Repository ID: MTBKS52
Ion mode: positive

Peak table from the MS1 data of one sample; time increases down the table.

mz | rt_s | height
587.531 | 1042 | 3.3e1
617.576 | 1042 | 3.1e1
651.673 | 1042 | 3.0e1
558.501 | 1042 | 1.8e1
352.367 | 1043 | 6.1e1
646.633 | 1043 | 5.7e1
550.535 | 1043 | 5.2e1
524.522 | 1043 | 3.6e1
639.670 | 1043 | 2.5e1
521.484 | 1043 | 2.4e1
546.509 | 1043 | 2.3e1
391.288 | 1043 | 2.1e1
355.295 | 1043 | 1.7e1
618.594 | 1043 | 5.3e1
674.653 | 1043 | 4.5e1
682.657 | 1043 | 3.3e1
673.652 | 1043 | 2.5e1
700.670 | 1043 | 2.4e1
519.476 | 1043 | 2.0e1
496.500 | 1043 | 2.0e1
582.599 | 1044 | 5.3e1
660.642 | 1044 | 5.1e1
595.590 | 1044 | 4.9e1
579.569 | 1044 | 4.2e1
610.620 | 1044 | 5.8e1
539.550 | 1044 | 2.3e1
102.092 | 1044 | 2.2e1
562.542 | 1045 | 4.6e1
633.615 | 1045 | 4.3e1
589.567 | 1045 | 3.7e1
656.607 | 1045 | 3.3e1
599.536 | 1045 | 2.6e1
481.454 | 1045 | 1.2e1
136.027 | 1045 | 1.1e1
604.584 | 1045 | 5.8e1
637.641 | 1045 | 3.6e1
625.654 | 1045 | 2.3e1
693.703 | 1045 | 2.1e1
699.660 | 1045 | 1.8e1
511.514 | 1045 | 1.7e1
557.600 | 1045 | 1.0e1
538.535 | 1046 | 5.0e1
621.616 | 1046 | 4.5e1
588.542 | 1046 | 4.2e1
628.598 | 1046 | 3.1e1
585.531 | 1046 | 2.8e1
547.508 | 1046 | 2.4e1
391.295 | 1046 | 2.0e1
513.536 | 1046 | 1.4e1
646.639 | 1046 | 5.0e1
540.556 | 1046 | 4.9e1
554.569 | 1046 | 4.3e1
614.566 | 1046 | 3.9e1
558.512 | 1046 | 3.0e1
683.648 | 1046 | 2.2e1
542.579 | 1046 | 2.2e1
569.607 | 1046 | 2.0e1
552.560 | 1047 | 5.4e1
658.640 | 1047 | 3.9e1
722.700 | 1047 | 3.9e1
494.485 | 1047 | 2.1e1
737.728 | 1047 | 1.4e1
503.445 | 1047 | 1.2e1
536.534 | 1047 | 4.7e1
593.578 | 1047 | 4.5e1
644.616 | 1047 | 4.4e1
565.564 | 1047 | 3.8e1
522.521 | 1047 | 2.8e1
495.478 | 1047 | 1.6e1
217.110 | 1048 | 2.4e1
703.687 | 1048 | 1.9e1
772.723 | 1048 | 1.8e1
636.646 | 1048 | 6.0e1
638.655 | 1048 | 5.2e1
601.538 | 1048 | 3.4e1
512.536 | 1048 | 3.1e1
549.523 | 1048 | 2.9e1
629.588 | 1048 | 2.8e1
641.590 | 1048 | 2.7e1
571.514 | 1048 | 2.5e1
582.608 | 1049 | 6.0e1
578.568 | 1049 | 5.9e1
103.963 | 1049 | 1.9e1
735.689 | 1049 | 1.5e1
490.448 | 1049 | 9.1e0
596.618 | 1049 | 5.7e1
649.641 | 1049 | 4.6e1
631.599 | 1049 | 4.3e1
589.550 | 1049 | 3.6e1
559.513 | 1049 | 2.5e1
584.521 | 1049 | 2.1e1
487.377 | 1049 | 2.1e1
680.756 | 1049 | 1.9e1
564.554 | 1050 | 5.0e1
662.661 | 1050 | 5.0e1
616.586 | 1050 | 5.0e1
617.584 | 1050 | 4.8e1
663.670 | 1050 | 3.8e1
577.554 | 1050 | 3.7e1
603.571 | 1050 | 3.5e1
560.526 | 1050 | 3.0e1
585.514 | 1050 | 1.9e1
758.762 | 1050 | 1.6e1
331.218 | 1050 | 1.5e1
624.642 | 1050 | 5.8e1
644.605 | 1050 | 4.2e1
658.630 | 1050 | 4.1e1
574.541 | 1050 | 4.1e1
704.697 | 1050 | 3.6e1
587.529 | 1050 | 2.5e1
558.510 | 1050 | 2.3e1
362.937 | 1050 | 9.1e0
576.562 | 1051 | 4.8e1
630.606 | 1051 | 4.1e1
526.546 | 1051 | 3.3e1
686.676 | 1051 | 3.1e1
551.536 | 1051 | 2.8e1
484.488 | 1051 | 1.9e1
697.655 | 1051 | 1.5e1
630.595 | 1051 | 4.7e1
644.621 | 1051 | 4.1e1
679.669 | 1051 | 4.0e1
641.575 | 1051 | 2.5e1
590.568 | 1052 | 5.8e1
638.643 | 1052 | 5.0e1
702.690 | 1052 | 3.8e1
565.550 | 1052 | 3.7e1
591.565 | 1052 | 3.6e1
666.682 | 1052 | 3.6e1
611.635 | 1052 | 2.6e1
689.646 | 1052 | 1.8e1
497.480 | 1052 | 1.2e1
632.611 | 1052 | 5.9e1
552.554 | 1052 | 5.5e1
636.640 | 1052 | 5.3e1
538.538 | 1052 | 4.0e1
628.584 | 1052 | 3.2e1
647.622 | 1052 | 3.2e1
589.541 | 1052 | 3.0e1
670.628 | 1052 | 2.9e1
675.654 | 1052 | 2.7e1
473.234 | 1052 | 1.1e1
715.212 | 1052 | 1.1e1
650.661 | 1053 | 5.7e1
688.684 | 1053 | 4.2e1
524.523 | 1053 | 3.4e1
570.598 | 1053 | 2.4e1
583.619 | 1053 | 2.4e1
520.489 | 1053 | 2.1e1
743.691 | 1053 | 1.3e1
664.657 | 1053 | 5.3e1
568.582 | 1053 | 4.5e1
649.652 | 1053 | 3.6e1
642.593 | 1053 | 3.2e1
102.100 | 1053 | 1.7e1
111.021 | 1053 | 1.1e1
588.550 | 1054 | 4.0e1
628.597 | 1054 | 2.9e1
546.504 | 1054 | 2.7e1
555.581 | 1054 | 1.8e1
564.562 | 1054 | 5.2e1
550.539 | 1054 | 5.0e1
498.508 | 1054 | 2.7e1
124.096 | 1054 | 1.4e1
201.240 | 1055 | 6.0e1
591.576 | 1055 | 3.5e1
637.645 | 1055 | 3.5e1
128.152 | 1055 | 2.3e1
527.540 | 1055 | 1.7e1
259.159 | 1055 | 1.3e1
578.566 | 1056 | 5.5e1
662.657 | 1056 | 5.3e1
674.663 | 1056 | 4.2e1
603.559 | 1056 | 4.1e1
657.623 | 1056 | 3.1e1
619.453 | 1056 | 1.3e1
714.679 | 1056 | 3.1e1
326.886 | 1056 | 2.5e1
653.684 | 1056 | 1.9e1
610.625 | 1057 | 5.3e1
554.574 | 1057 | 4.6e1
631.594 | 1057 | 3.9e1
548.529 | 1057 | 3.6e1
413.279 | 1057 | 2.9e1
129.994 | 1057 | 2.7e1
715.680 | 1057 | 2.5e1
528.550 | 1057 | 2.1e1
545.476 | 1057 | 2.1e1
575.419 | 1057 | 1.5e1
735.663 | 1057 | 1.3e1
744.689 | 1057 | 2.8e1
723.664 | 1057 | 1.7e1
496.502 | 1057 | 1.6e1
796.787 | 1057 | 1.4e1
590.573 | 1058 | 5.8e1
595.601 | 1058 | 4.5e1
273.176 | 1058 | 4.5e1
616.575 | 1058 | 4.3e1
129.997 | 1058 | 3.1e1
259.164 | 1058 | 1.4e1
